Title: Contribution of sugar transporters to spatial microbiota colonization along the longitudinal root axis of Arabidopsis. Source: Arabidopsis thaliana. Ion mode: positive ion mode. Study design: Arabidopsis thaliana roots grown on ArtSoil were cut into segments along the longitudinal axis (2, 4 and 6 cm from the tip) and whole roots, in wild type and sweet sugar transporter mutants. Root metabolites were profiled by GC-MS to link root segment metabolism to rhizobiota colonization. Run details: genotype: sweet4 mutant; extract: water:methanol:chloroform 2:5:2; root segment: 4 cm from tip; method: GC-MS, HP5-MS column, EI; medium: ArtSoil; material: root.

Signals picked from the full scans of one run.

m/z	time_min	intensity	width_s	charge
185.0	14.75	2.4e3	2	-
480.3	14.75	2.4e3	2	1
254.0	14.75	2.4e3	2	-
449.2	14.75	2.2e3	2	-
258.0	14.75	2.1e3	3	-
420.2	14.75	2.0e3	2	-
315.1	14.75	1.9e3	2	-
249.0	14.75	1.9e3	2	-
347.1	14.75	1.8e3	3	-
288.1	14.75	1.8e3	2	-
70.0	14.76	4.0e3	3	-
257.1	14.76	3.0e3	2	-
422.2	14.76	3.0e3	2	1
335.1	14.76	1.9e3	3	-
228.1	14.80	6.6e3	2	-
435.2	14.80	2.4e3	2	1
128.1	14.80	1.1e4	2	-
200.1	14.80	6.0e3	2	-
86.0	14.80	4.7e3	2	-
176.1	14.80	4.6e3	2	-
329.1	14.80	3.3e3	2	-
313.2	14.80	2.1e3	2	-
434.3	14.81	4.2e3	2	-
140.0	14.81	2.9e3	2	-
273.1	14.81	2.9e3	2	-
330.1	14.81	2.7e3	2	-
188.1	14.81	1.5e4	2	-
428.2	14.81	7.0e3	2	1
357.1	14.81	2.0e3	2	-
518.3	14.81	9.9e3	2	1
403.2	14.81	4.5e3	2	1
503.2	14.81	1.7e3	2	1
303.1	14.81	1.9e3	3	-
254.1	14.82	1.1e4	2	1
155.1	14.82	7.2e3	3	-
356.1	14.82	2.3e3	2	-
299.2	14.88	5.6e3	2	-
145.0	14.88	2.5e3	4	-
210.1	14.90	2.7e3	2	-
228.1	14.90	1.8e3	2	-
324.1	14.90	1.8e3	1	1
221.0	14.90	5.7e3	3	-
203.1	14.90	4.0e3	3	-
293.1	14.90	3.3e3	2	-
232.1	14.90	2.8e3	3	-
169.0	14.90	2.8e3	2	-
89.0	14.91	1.2e4	2	1
191.1	14.91	1.1e4	2	-
305.1	14.91	9.4e3	2	-
230.1	14.91	8.6e3	2	-
235.1	14.91	7.7e3	2	1
231.1	14.91	5.5e3	2	-
177.0	14.91	4.9e3	2	-
101.0	14.91	4.6e3	3	-
72.1	14.91	4.5e3	3	-
234.1	14.91	4.3e3	2	-
186.1	14.91	3.6e3	2	-
274.1	14.91	3.3e3	2	-
116.0	14.91	3.1e3	2	-
243.0	14.91	2.9e3	3	-
135.0	14.91	2.9e3	3	-
246.0	14.91	2.8e3	2	-
215.0	14.91	2.6e3	2	-
242.0	14.91	2.3e3	2	-
302.1	14.91	2.0e3	2	-
365.1	14.91	1.9e3	2	1
233.1	14.91	1.3e4	2	-
307.1	14.91	1.3e4	2	1
277.1	14.91	1.2e4	2	1
291.1	14.91	9.9e3	2	1
201.1	14.91	9.2e3	2	-
130.0	14.91	8.1e3	2	-
190.1	14.91	6.4e3	2	-
163.0	14.91	6.4e3	2	-
214.1	14.91	4.7e3	2	-
143.0	14.91	4.5e3	2	-
268.1	14.91	4.4e3	2	-
306.1	14.91	4.0e3	2	-
175.0	14.91	3.6e3	3	-
172.0	14.91	3.6e3	3	-
376.1	14.91	3.4e3	2	1
102.1	14.91	3.4e3	3	-
245.1	14.91	3.1e3	2	-
337.1	14.91	3.0e3	2	1
244.0	14.91	2.8e3	2	-
173.0	14.91	2.7e3	2	-
192.1	14.91	2.7e3	2	-
83.0	14.91	2.6e3	2	-
273.1	14.91	2.6e3	2	-
216.1	14.91	2.6e3	2	-
269.1	14.91	2.4e3	2	-
247.0	14.91	2.0e3	2	-
113.0	14.91	1.8e3	4	-
262.1	14.91	1.7e3	2	-
300.1	14.91	3.1e3	3	-
344.1	14.91	2.1e3	2	1
342.0	14.91	1.9e3	2	-
332.1	14.91	1.9e3	3	-
202.0	14.93	5.0e3	3	-
328.1	14.93	2.1e3	2	-
100.0	14.95	1.1e4	3	-
382.1	14.95	3.2e3	2	1
265.0	14.95	2.2e3	2	-
280.1	14.95	1.6e4	2	-
179.1	14.95	8.6e3	2	-
281.1	14.95	5.8e3	2	-
355.1	14.95	2.2e3	2	-
282.1	14.95	2.0e3	2	-
354.1	14.95	5.0e3	2	-
180.0	14.95	2.4e3	2	-
245.1	14.96	1.9e3	3	-
299.2	14.97	2.4e3	2	-
230.0	15.01	2.1e3	2	-
244.0	15.01	2.6e3	2	-
190.0	15.01	2.3e3	2	-
307.1	15.02	1.4e4	2	1
117.0	15.02	9.2e3	2	-
157.0	15.02	8.9e3	2	1
129.0	15.02	7.9e3	2	-
229.1	15.02	6.9e3	2	-
231.1	15.02	3.7e3	2	-
291.1	15.02	2.9e3	2	-
204.1	15.02	1.0e4	3	-
189.0	15.02	7.8e3	2	-
191.0	15.02	7.4e3	2	1
277.1	15.02	4.6e3	2	1
331.1	15.02	4.2e3	2	1
345.2	15.02	4.0e3	2	1
221.0	15.02	3.6e3	3	-
255.1	15.02	1.9e3	2	-
305.1	15.02	4.9e3	3	-
421.2	15.02	3.4e3	2	1
306.1	15.02	2.6e3	3	-
363.1	15.06	1.8e3	2	-
374.1	15.07	1.0e4	2	1
188.0	15.07	2.3e3	3	-
160.0	15.08	2.4e3	2	-
333.1	15.09	8.9e3	3	-
205.1	15.09	8.8e3	3	1
117.0	15.09	6.6e3	3	-
259.0	15.09	2.2e3	2	-
334.1	15.10	3.8e3	3	-
359.1	15.10	3.2e3	2	1
345.1	15.10	2.6e3	2	-
331.1	15.10	2.1e3	3	-
361.1	15.10	2.0e3	2	-
295.1	15.13	9.4e3	2	1
191.0	15.13	4.7e3	3	-
369.1	15.13	2.7e3	2	-
279.0	15.13	2.4e3	2	-
339.0	15.13	2.1e3	2	-
487.1	15.13	1.7e3	2	1
415.1	15.13	1.6e4	2	1
431.1	15.13	1.2e4	2	1
267.0	15.13	8.3e3	2	1
326.9	15.13	8.1e3	2	1
325.0	15.13	6.3e3	2	-
401.0	15.13	6.1e3	2	1
475.0	15.13	5.4e3	2	1
399.0	15.13	5.0e3	2	-
265.0	15.13	4.7e3	2	-
145.0	15.13	2.5e3	2	-
325.9	15.13	2.4e3	2	-
248.9	15.13	2.4e3	2	-
400.0	15.13	2.3e3	2	-
193.0	15.13	2.1e3	2	-
403.0	15.13	2.0e3	2	1
384.9	15.13	1.9e3	2	1
505.2	15.13	1.3e4	2	1
461.0	15.13	8.0e3	2	1
417.0	15.13	5.4e3	2	1
459.0	15.13	3.4e3	2	1
462.9	15.13	2.4e3	2	1
533.0	15.13	2.4e3	2	-
477.0	15.13	2.1e3	2	1
344.0	15.14	2.0e3	2	-
361.1	15.17	4.0e3	2	1
218.1	15.17	3.6e3	3	-
217.1	15.17	1.3e4	2	-
204.1	15.17	4.1e3	3	-
219.0	15.17	2.5e3	3	-
319.1	15.20	1.7e3	3	-
243.1	15.21	1.9e3	5	-
331.1	15.24	2.2e3	5	-
246.1	15.28	2.2e3	2	-
227.1	15.29	4.6e3	2	-
353.1	15.29	1.8e3	2	1
292.1	15.32	5.5e3	3	-
333.1	15.32	5.3e3	2	1
99.0	15.32	1.8e3	4	-
116.0	15.33	3.4e3	2	-
201.1	15.33	2.3e3	6	-
203.1	15.33	1.2e4	2	-
319.1	15.33	1.0e4	2	1
271.1	15.33	5.1e3	2	1
130.0	15.33	5.1e3	3	-
89.0	15.33	3.5e3	2	-
332.1	15.33	3.5e3	2	-
175.0	15.33	3.3e3	2	-
331.1	15.33	3.1e3	2	-
307.1	15.33	3.1e3	2	1
145.0	15.33	2.8e3	3	-
115.0	15.33	2.8e3	3	-
215.0	15.33	2.5e3	2	-
170.0	15.33	2.4e3	2	-
161.0	15.33	2.2e3	2	-
177.0	15.33	2.1e3	2	-
163.0	15.33	2.0e3	2	-
171.0	15.33	1.8e3	3	-
102.0	15.33	1.8e3	3	-
257.0	15.33	1.8e3	2	-
117.0	15.34	1.6e4	2	1
305.1	15.34	1.5e4	2	-
231.1	15.34	1.4e4	2	1
207.0	15.34	1.3e4	3	1
291.1	15.34	1.0e4	2	-
435.2	15.34	9.2e3	2	1
361.2	15.34	9.0e3	2	1
243.1	15.34	8.8e3	2	-
190.1	15.34	8.7e3	2	-
143.0	15.34	8.0e3	2	-
169.0	15.34	7.5e3	2	-
345.1	15.34	7.5e3	2	1
221.1	15.34	7.2e3	2	1
157.0	15.34	6.7e3	2	-
317.1	15.34	6.2e3	2	-
306.1	15.34	5.4e3	2	-
101.0	15.34	4.9e3	2	-
229.1	15.34	4.3e3	2	-
245.1	15.34	3.1e3	2	-
113.0	15.34	2.8e3	2	-
230.1	15.34	2.8e3	2	-
347.1	15.34	2.8e3	2	1
244.1	15.34	2.7e3	2	-
303.1	15.34	2.7e3	2	-
135.0	15.34	2.6e3	2	-
318.1	15.34	2.4e3	2	-
393.2	15.34	2.2e3	2	-
159.0	15.34	2.1e3	2	-
279.0	15.34	1.8e3	2	1
242.1	15.34	1.7e3	2	-
81.0	15.34	1.7e3	3	-
173.0	15.34	1.7e3	2	-
265.0	15.34	2.9e3	2	1
150.0	15.34	2.8e3	2	-
155.0	15.34	2.7e3	2	-
293.1	15.34	2.5e3	2	-
247.1	15.39	2.1e3	2	-
293.2	15.44	8.4e3	2	1
211.0	15.46	3.1e3	2	1
243.0	15.47	2.1e3	2	-
479.1	15.49	2.6e3	2	-
135.0	15.50	4.7e3	3	-
197.0	15.50	3.1e3	3	-
480.1	15.50	1.8e3	2	-
411.1	15.50	1.8e3	1	1
230.1	15.51	3.1e3	2	-
116.0	15.53	7.7e3	2	-
128.0	15.53	2.1e3	2	-
117.0	15.53	1.4e4	3	1
361.2	15.53	1.3e4	2	1
101.0	15.53	3.7e3	4	-
161.1	15.53	3.0e3	2	-
156.0	15.53	2.6e3	2	-
247.1	15.53	2.8e3	3	-
102.0	15.53	2.8e3	4	-
271.1	15.54	1.9e3	2	-
286.2	15.54	5.0e3	2	1
157.0	15.55	8.2e3	2	1
291.1	15.55	4.0e3	2	-
190.0	15.55	3.9e3	2	-
407.1	15.55	1.8e3	2	-
189.1	15.55	1.4e4	2	-
307.1	15.55	1.3e4	2	1
204.1	15.55	1.2e4	4	-
277.1	15.55	1.1e4	2	1
359.1	15.55	1.1e4	2	1
129.0	15.55	1.0e4	2	-
191.0	15.55	8.6e3	3	1
435.2	15.55	7.5e3	2	1
229.1	15.55	6.5e3	2	-
331.1	15.55	6.3e3	2	1
143.0	15.55	5.8e3	2	1
345.1	15.55	3.8e3	2	1
245.1	15.55	3.5e3	2	-
220.1	15.55	3.0e3	2	-
423.1	15.55	2.9e3	2	1
231.0	15.55	2.7e3	3	-
379.1	15.55	2.2e3	2	1
406.2	15.55	2.1e3	2	-
222.0	15.55	2.0e3	4	-
405.1	15.55	1.9e3	2	-
433.2	15.56	9.8e3	2	1
221.1	15.56	7.3e3	4	-
203.0	15.56	1.9e3	3	-
297.1	15.57	3.4e3	3	1
295.1	15.58	3.4e3	3	-
281.0	15.59	3.4e3	3	-
140.0	15.60	6.2e3	2	-
246.1	15.61	3.8e3	1	-
290.1	15.61	2.5e3	1	-
209.1	15.63	2.7e3	2	-
163.0	15.63	1.9e3	2	-
134.0	15.63	1.6e4	2	-
67.0	15.63	1.4e4	2	-
72.1	15.63	1.4e4	2	-
71.1	15.63	1.2e4	2	-
109.1	15.63	9.9e3	2	-
89.0	15.63	9.8e3	2	-
99.0	15.63	8.8e3	2	-
227.1	15.63	8.2e3	2	-
215.1	15.63	7.7e3	2	-
112.1	15.63	7.6e3	2	-
70.1	15.63	7.6e3	2	-
213.1	15.63	7.0e3	2	1
199.1	15.63	6.2e3	2	-
93.0	15.63	5.9e3	2	-
82.1	15.63	5.3e3	2	-
96.1	15.63	4.9e3	2	-
107.1	15.63	4.8e3	2	-
68.1	15.63	4.7e3	2	-
154.1	15.63	3.8e3	2	-
182.1	15.63	3.0e3	2	-
228.1	15.63	2.3e3	2	-
167.1	15.63	2.0e3	2	-
90.0	15.63	1.9e3	2	-
181.1	15.63	1.8e3	2	-
200.1	15.63	1.7e3	1	-
229.1	15.64	1.5e4	2	-
171.0	15.64	1.5e4	2	1
111.1	15.64	1.4e4	2	-
257.2	15.64	1.4e4	2	-
105.0	15.64	1.3e4	2	-
84.1	15.64	1.2e4	2	-
61.0	15.64	1.2e4	2	1
299.2	15.64	9.9e3	2	1
85.1	15.64	8.9e3	2	-
188.1	15.64	8.2e3	2	-
173.0	15.64	7.8e3	1	-
283.2	15.64	6.8e3	2	1
241.1	15.64	6.6e3	2	1
157.0	15.64	6.5e3	2	1
135.0	15.64	6.1e3	2	-
115.0	15.64	5.7e3	2	-
101.0	15.64	5.6e3	2	-
327.3	15.64	5.4e3	2	-
121.1	15.64	5.2e3	2	-
195.1	15.64	5.0e3	2	-
174.0	15.64	4.8e3	2	-
230.1	15.64	4.5e3	2	-
125.1	15.64	4.2e3	2	-
255.1	15.64	4.1e3	2	-
91.0	15.64	3.9e3	2	-
87.0	15.64	3.7e3	2	-
113.0	15.64	3.6e3	2	-
86.0	15.64	3.5e3	2	-
123.0	15.64	3.4e3	2	-
311.2	15.64	3.3e3	2	-
139.1	15.64	3.3e3	2	-
155.0	15.64	3.2e3	2	-
216.1	15.64	3.0e3	3	-
231.1	15.64	2.6e3	2	-
153.1	15.64	2.6e3	2	-
259.1	15.64	2.6e3	2	1
88.0	15.64	2.5e3	2	-
110.1	15.64	2.4e3	2	-
196.1	15.64	1.8e3	2	-
204.1	15.64	6.6e3	2	-
169.0	15.64	4.9e3	2	-
258.1	15.64	4.3e3	2	-
80.0	15.64	2.3e3	3	-
331.2	15.64	2.2e3	2	-
141.0	15.64	2.1e3	2	-
168.1	15.64	2.0e3	2	-
137.1	15.64	1.7e3	2	-
361.2	15.64	1.4e4	2	1
282.2	15.70	3.9e3	2	-
359.1	15.70	2.4e3	2	1
238.1	15.70	1.8e3	2	-
305.1	15.70	1.0e4	2	1
292.1	15.70	1.0e4	2	1
333.1	15.70	9.7e3	2	1
319.1	15.70	7.8e3	2	1
277.1	15.70	2.6e3	2	-
206.0	15.70	2.2e3	4	-
205.1	15.71	7.4e3	2	-
433.1	15.71	1.8e3	2	1
318.1	15.71	2.5e3	2	-
157.0	15.71	1.8e3	4	-
201.1	15.73	2.4e3	2	-
204.1	15.74	5.6e3	4	-
234.0	15.74	3.9e3	2	1
220.0	15.74	1.8e3	3	-
264.0	15.74	2.2e3	2	-
200.0	15.87	2.8e3	3	-
289.2	15.87	4.0e3	2	1
156.0	15.88	3.9e3	3	-
354.1	15.88	2.4e3	1	-
333.1	15.92	5.0e3	2	1
292.1	15.92	2.1e3	3	-
